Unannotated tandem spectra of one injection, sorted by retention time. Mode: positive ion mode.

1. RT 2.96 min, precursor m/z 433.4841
strong (>30%): 286.1511
medium (5-30%): 209.0926 240.1459 251.1131 268.1402 269.1243 287.1531 305.1604
weak (<5%): 166.0865 181.0978 206.0943 223.1192 226.1190 227.1026 252.0971 263.1395 269.1425 288.1373 306.1654 373.1832 374.1700 416.1917

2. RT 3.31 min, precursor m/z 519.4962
strong (>30%): 197.1287 243.1341 277.1545
medium (5-30%): 213.1250 244.1373 249.1598 278.1578 310.1769
weak (<5%): 171.1146 195.1101 198.1294 225.1241 258.1527 485.2593

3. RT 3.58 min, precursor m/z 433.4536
strong (>30%): 173.0922 233.1652
medium (5-30%): 174.0943 204.1357 217.1345 234.1692 245.1292 255.0693 261.1603 278.1765 320.1602 342.1970 387.1996
weak (<5%): 345.6933

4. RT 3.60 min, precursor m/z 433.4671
strong (>30%): 173.0921 233.1646
medium (5-30%): 174.0965 217.1350 219.1500 234.1668 238.0771 244.1339 245.1292 261.1589 320.1597 374.1772

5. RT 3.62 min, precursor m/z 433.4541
strong (>30%): 173.0923 233.1643
medium (5-30%): 174.0960 234.1670 261.1587 320.1600 327.2165 345.1923 353.7096 373.1820 378.1658 408.2458 423.2307 430.2416
weak (<5%): 217.1303 342.1905 350.6785

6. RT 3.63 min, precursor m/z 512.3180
strong (>30%): 512.3176
medium (5-30%): 211.1448 213.1239 271.1767 338.2029 433.2456
weak (<5%): 175.1210 197.1263 288.2018 340.2223 345.6942 351.6890 388.2049 403.2326 414.7312 442.2620 464.2477 481.7688 510.2792

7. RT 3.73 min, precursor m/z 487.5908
strong (>30%): 211.1442 277.1182
medium (5-30%): 166.0869 212.1472 231.1129 232.1168 259.1062 277.1539 278.1219 406.2282
weak (<5%): 167.0882 201.1238 297.1920 406.7246

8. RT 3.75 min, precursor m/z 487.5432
strong (>30%): 211.1448 277.1183 277.1545
medium (5-30%): 166.0872 212.1480 231.1130 249.1588 278.1577
weak (<5%): 232.1172 278.1205 279.1242

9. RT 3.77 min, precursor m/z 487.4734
strong (>30%): 211.1448 277.1549
medium (5-30%): 212.1473 231.1129 249.1599 277.1184 278.1577
weak (<5%): 166.0873 204.1400 217.1328 278.1222 320.1599

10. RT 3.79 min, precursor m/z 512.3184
strong (>30%): 512.3177
medium (5-30%): 175.1183 197.1288 201.1237 211.1453 213.1243 249.0935 271.1773 288.2030 441.2251
weak (<5%): 277.1555 389.2157 403.2244 415.7110 432.2171 435.7099 488.2564 495.2838 501.2522

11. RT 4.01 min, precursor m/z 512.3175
strong (>30%): 267.1101 512.3177
medium (5-30%): 197.1281 213.1222 268.1133 271.1763
weak (<5%): 229.1590

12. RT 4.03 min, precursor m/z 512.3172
strong (>30%): 245.1287 267.1107 512.3184
medium (5-30%): 213.1244 246.1340 268.1141 271.1764 460.2498 480.2389 489.2503 503.2688
weak (<5%): 175.1190 197.1298 211.1430 255.1463 269.1145 329.1943 462.2420 475.2415 488.2471 490.2509

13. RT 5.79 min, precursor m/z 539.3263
strong (>30%): 169.1344 197.1288 308.1602 328.2236
medium (5-30%): 183.1131 198.1325 211.1075 225.1239 227.1768 231.1713 309.1652 329.2253 379.2326 407.2274 500.8884 501.2246 501.5573
weak (<5%): 170.1370 183.1489 213.1613 229.1186 235.1115 252.1369 263.1012 280.1650 282.2133 310.2119 330.2275 372.2503 380.2377 408.2286 468.9678 501.8820 502.2227 502.5536 507.2532

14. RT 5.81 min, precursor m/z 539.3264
strong (>30%): 169.1343 197.1286 308.1605 328.2228
medium (5-30%): 170.1373 183.1127 198.1325 231.1699 309.1631 329.2262 379.2332 407.2274 500.8900
weak (<5%): 166.0870 200.1402 211.1087 212.1110 225.1246 232.1734 234.1248 263.1034 310.1606 310.2149 346.1371 380.2371 408.2329 501.2258 501.5563 501.8913 502.8902 511.5490 537.3083 539.3289

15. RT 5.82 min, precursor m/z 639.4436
strong (>30%): 197.1294 296.1968 427.2917 428.2931
medium (5-30%): 169.1351 185.1671 198.1339 199.1440 213.1602 231.1706 232.1724 268.2020 297.1998 310.2116 328.2232 381.2841 409.2822 410.2845 429.2986 508.3469
weak (<5%): 245.1283 308.1584 320.1618 324.1892 329.2242 330.2376 395.2617 509.3541 526.3594 636.3676

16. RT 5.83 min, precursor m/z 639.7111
strong (>30%): 197.1286 296.1968 427.2909 428.2932
medium (5-30%): 169.1345 185.1662 198.1323 213.1600 231.1703 232.1739 297.1998 310.2128 409.2799 410.2823 429.2971 506.2187 506.5537 508.3488
weak (<5%): 199.1454 214.1660 268.2022 298.2034 330.2397 381.2848 490.2344 500.8853 503.2186 503.5579 506.8876 507.5562 507.8933 509.3526 519.2817 526.3580 538.3203 538.6283

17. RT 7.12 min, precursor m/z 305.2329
strong (>30%): 251.2001

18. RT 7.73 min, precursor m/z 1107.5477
strong (>30%): 271.1174 307.1386 321.1541 321.1902
medium (5-30%): 161.0809 161.1180 239.0915 245.1012 253.1062 253.1442 257.1010 259.1164 272.1196 289.1277 303.1435 322.1567 322.1919 431.1902 467.2140 500.2820 1107.5449
weak (<5%): 240.0949 285.1316 286.1375 290.1315 307.1742 381.1572 382.1573 399.1605 413.1819 481.2315 596.2587 787.4005

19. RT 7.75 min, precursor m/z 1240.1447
strong (>30%): 271.1179 321.1547
medium (5-30%): 253.1073 257.1021 272.1205 275.1123 289.1277 293.1232 303.1432 307.1388 321.1904 322.1577 322.1936 431.1906 439.1804 467.2116 481.2268 481.2627
weak (<5%): 161.1176 225.0765 239.0919 243.0863 245.1022 261.0971 285.1333 308.1412 323.1588 403.1586 413.1814 417.1748 432.1927 440.1847 453.1948 468.2150 599.2534 627.2845

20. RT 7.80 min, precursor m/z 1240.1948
strong (>30%): 271.1179 321.1544 321.1902
medium (5-30%): 239.0908 253.1069 257.1017 272.1206 275.1118 289.1275 293.1227 307.1386 322.1577 322.1941 431.1899 439.1797 453.1957 467.2119 481.2281 481.2635
weak (<5%): 161.1174 243.0869 245.1022 285.1345 290.1304 303.1431 308.1418 323.1600 385.1478 413.1798 417.1752 432.1932 440.1838 449.1999 467.2484 599.2529 627.2832

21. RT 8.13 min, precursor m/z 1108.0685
strong (>30%): 271.1176 321.1542
medium (5-30%): 161.0813 239.0924 245.1024 253.1064 257.1030 272.1204 289.1275 303.1435 307.1388 321.1902 322.1577 322.1947 431.1899 467.2122
weak (<5%): 161.1184 177.0776 253.1430 254.1116 285.1321 290.1296 307.1738 308.1406 323.1588 399.1638 413.1791 413.2157 417.1750 432.1938 449.2043 468.2169 481.2275 481.2634 627.2809 869.3812

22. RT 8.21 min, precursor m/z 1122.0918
strong (>30%): 321.1542 321.1900
medium (5-30%): 161.1169 253.1068 271.1176 322.1577 481.2260 869.3810
weak (<5%): 161.0809 227.0910 253.1428 272.1213 285.1331 289.1300 303.1457 322.1962 323.1589 413.1808 413.2149 431.1876 435.6932 463.2155 481.2610 870.3829

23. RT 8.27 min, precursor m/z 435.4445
strong (>30%): 155.0848 159.0917 169.1020 170.0597 179.0463 199.0862 224.0647 227.0828 235.1131 245.0564 245.0953 262.1214 263.1048 280.1319 336.1525 345.1549 401.1486

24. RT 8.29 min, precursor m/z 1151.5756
strong (>30%): 321.1537 365.2160 435.1940 869.3826 870.3847
medium (5-30%): 171.1377 177.0760 189.1485 271.1182 281.1754 307.1374 322.1569 323.1328 329.1933 337.1490 347.2076 349.2220 350.2300 366.2238 379.9914 426.1898 426.6916 431.1909 435.6989 436.1976 463.1710 470.6628 471.1600 471.6591 483.2062 871.3931 887.3899 906.3638 913.8510 914.3464 1151.5819

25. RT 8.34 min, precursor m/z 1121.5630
strong (>30%): 869.3824 870.3883
medium (5-30%): 171.1409 253.1071 271.1181 272.1230 321.1543 435.1930 435.6984 471.1604 871.3928
weak (<5%): 189.1512 239.0901 281.1758 307.1389 349.2207 370.1561 426.1952 426.6884 436.1954 470.6567 472.1573 872.3904 909.3700 913.8431 914.3527 1121.5699

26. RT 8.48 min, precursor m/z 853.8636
strong (>30%): 578.2586 835.3773 836.3778
medium (5-30%): 210.0893 247.1108 258.1238 315.1465 345.1563 396.1630 403.1620 416.1931 420.1911 433.2175 438.2025 453.1858 474.2000 486.2041 521.2369 539.2495 560.2492 579.2632 592.2729 596.2698 597.2745 649.2916 667.3105 669.3420 706.3185 715.3423 716.3467 764.3364 807.3826 817.3641 818.3674 837.3815
weak (<5%): 561.2506

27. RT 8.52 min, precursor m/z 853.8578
strong (>30%): 578.2585 835.3762 836.3781
medium (5-30%): 210.0881 230.1263 247.1132 258.1242 259.1271 298.1222 315.1454 403.1607 416.1898 420.1916 421.1954 433.2192 438.2013 458.2266 474.2011 522.2407 539.2479 560.2506 579.2628 596.2689 649.2947 651.3243 665.2697 683.2825 706.3185 715.3441 764.3389 782.3552 807.3796 817.3689 818.3658 837.3811
weak (<5%): 610.2886

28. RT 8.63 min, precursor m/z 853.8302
strong (>30%): 578.2589 835.3766 836.3776
medium (5-30%): 210.0883 247.1119 258.1229 265.1232 315.1442 403.1643 416.1908 420.1884 433.2189 438.2015 491.2277 521.2372 539.2496 560.2480 579.2639 596.2700 597.2712 649.2928 667.3104 706.3136 715.3439 764.3402 782.3474 817.3653 818.3645 825.3912 837.3823
weak (<5%): 264.0970 316.1484 440.2140 650.3076 669.3415 688.3058

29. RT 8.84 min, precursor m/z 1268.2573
strong (>30%): 271.1177 321.1546 349.2216
medium (5-30%): 171.1385 189.1487 243.0862 253.1071 257.1017 272.1207 275.1132 289.1283 293.1222 307.1385 322.1577 350.2253 431.1903 439.1809 467.2117 481.2267
weak (<5%): 161.0818 239.0918 245.1020 281.1743 303.1433 308.1423 323.1603 335.2059 385.1493 403.1595 417.1758 440.1849 453.1955 468.2137 509.2951 599.2540 627.2846

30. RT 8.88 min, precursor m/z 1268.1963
strong (>30%): 271.1180 321.1551
medium (5-30%): 171.1384 189.1488 253.1072 257.1019 272.1210 289.1284 293.1234 307.1389 322.1579 349.2224 350.2257 431.1905 439.1807 467.2118
weak (<5%): 225.0763 239.0918 243.0865 245.1020 261.0974 275.1124 281.1747 303.1436 308.1417 323.1590 335.2061 403.1595 417.1749 440.1831 449.2005 453.1958 481.2264 509.2946 599.2539 627.2830

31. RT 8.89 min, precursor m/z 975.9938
strong (>30%): 253.1074 271.1172 321.1542
medium (5-30%): 161.0812 171.1386 172.1403 189.1490 239.0913 245.1024 257.1020 272.1210 281.1758 289.1276 303.1433 307.1381 322.1578 335.2056 349.2220 350.2248 399.1655 413.1826 431.1902 439.1811 467.2116
weak (<5%): 193.0858 227.0911 246.1063 254.1103 285.1315 293.1216 308.1401 331.2120 381.1543 449.2020 481.2258 599.2516

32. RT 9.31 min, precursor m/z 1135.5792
strong (>30%): 271.1175 321.1547 349.2217
medium (5-30%): 161.0809 171.1385 189.1495 239.0908 245.1023 253.1067 257.1022 272.1204 281.1740 289.1278 303.1443 307.1389 322.1581 350.2249 431.1911 467.2113
weak (<5%): 172.1415 177.0757 209.0815 254.1102 285.1331 290.1321 308.1429 323.1600 335.2064 399.1640 413.1828 417.1745 432.1930 449.1999 468.2155 481.2263 509.2935

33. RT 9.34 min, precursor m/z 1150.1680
strong (>30%): 321.1547 349.2221
medium (5-30%): 171.1385 189.1487 271.1177 281.1746 289.1285 322.1578
weak (<5%): 161.0820 172.1409 253.1068 272.1203 285.1332 303.1435 323.1609 350.2253 431.1922 481.2256 509.2941

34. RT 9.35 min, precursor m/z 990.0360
strong (>30%): 321.1540 349.2220
medium (5-30%): 161.0815 171.1383 172.1404 189.1491 253.1053 271.1180 272.1207 281.1745 289.1272 303.1425 322.1571 323.1616 350.2256
weak (<5%): 187.0966 190.1539 217.1056 259.1170 285.1356 304.1495 331.2114 413.1815 431.1897 441.2441 509.2955

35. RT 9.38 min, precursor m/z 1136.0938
strong (>30%): 271.1173 307.1385 321.1547 349.2216
medium (5-30%): 171.1387 189.1487 239.0904 253.1065 257.1007 272.1213 281.1749 289.1280 303.1435 308.1416 322.1573 350.2256 431.1892 467.2098
weak (<5%): 161.0816 172.1433 177.0759 245.1029 259.1185 273.1212 285.1331 290.1300 323.1597 335.2062 399.1624 413.1779 417.1731 432.1925 481.2278 509.2913 591.2661 627.2853

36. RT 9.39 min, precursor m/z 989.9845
strong (>30%): 171.1385 271.1174 321.1541 349.2199
medium (5-30%): 161.0812 189.1494 227.0872 272.1199 281.1758 289.1289 303.1433 322.1578 324.1654 331.2128 350.2271 431.1907

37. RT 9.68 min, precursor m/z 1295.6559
strong (>30%): 271.1180 321.1530 349.2203
medium (5-30%): 171.1375 189.1506 239.0926 245.1015 253.1072 254.1129 281.1784 285.1308 289.1272 303.1444 307.1394 322.1548 335.2065 417.1754 431.1933 467.2121 481.2248 495.2807 641.2959 660.3421 660.8523 1149.5885 1222.0000 1222.9897 1295.6462
weak (<5%): 161.0787 435.1789 1150.5974

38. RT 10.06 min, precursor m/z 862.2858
strong (>30%): 293.0973 319.0928 376.1149 668.2047
medium (5-30%): 311.1092 312.1100 320.0945 321.0917 332.1074 377.1164 378.1096 463.1444 464.1490 481.1529 589.1753 650.1915 651.2033 652.1927 669.2054 670.2065 795.7250 862.2824

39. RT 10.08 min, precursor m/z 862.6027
strong (>30%): 293.0977 319.0934 376.1142 668.2048
medium (5-30%): 294.1007 311.1075 320.0956 321.0901 377.1165 378.1118 463.1455 481.1560 589.1767 650.1907 651.1995 669.2062 670.2075 686.2129
weak (<5%): 188.0558 275.0828 312.1136 332.1086 348.1213 350.1154 379.1159 458.0972 464.1505 482.1564 487.1726 607.1771 625.1970 652.1922 687.2159

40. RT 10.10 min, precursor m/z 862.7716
strong (>30%): 319.0930 376.1142 668.2041
medium (5-30%): 293.0980 311.1088 320.0978 321.0909 377.1172 378.1090 463.1452 481.1569 482.1585 589.1758 650.1920 651.1938 669.2059 670.2032 671.2075 686.2132
weak (<5%): 232.0808 275.0866 294.0995 312.1115 322.0903 332.1071 348.1195 445.1339 464.1457 483.1589 487.1722 590.1815 607.1846 625.1929 687.2144 692.5643

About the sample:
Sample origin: Sorangium cellulosum
Instrument: maXis 4G
Medium: M medium
Extract: culture extract
Strain: So ce38
Method: SPL-MS2
Title: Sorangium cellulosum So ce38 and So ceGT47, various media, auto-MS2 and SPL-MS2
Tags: myxobacteria, Sorangium cellulosum, SPL-MS2
Repository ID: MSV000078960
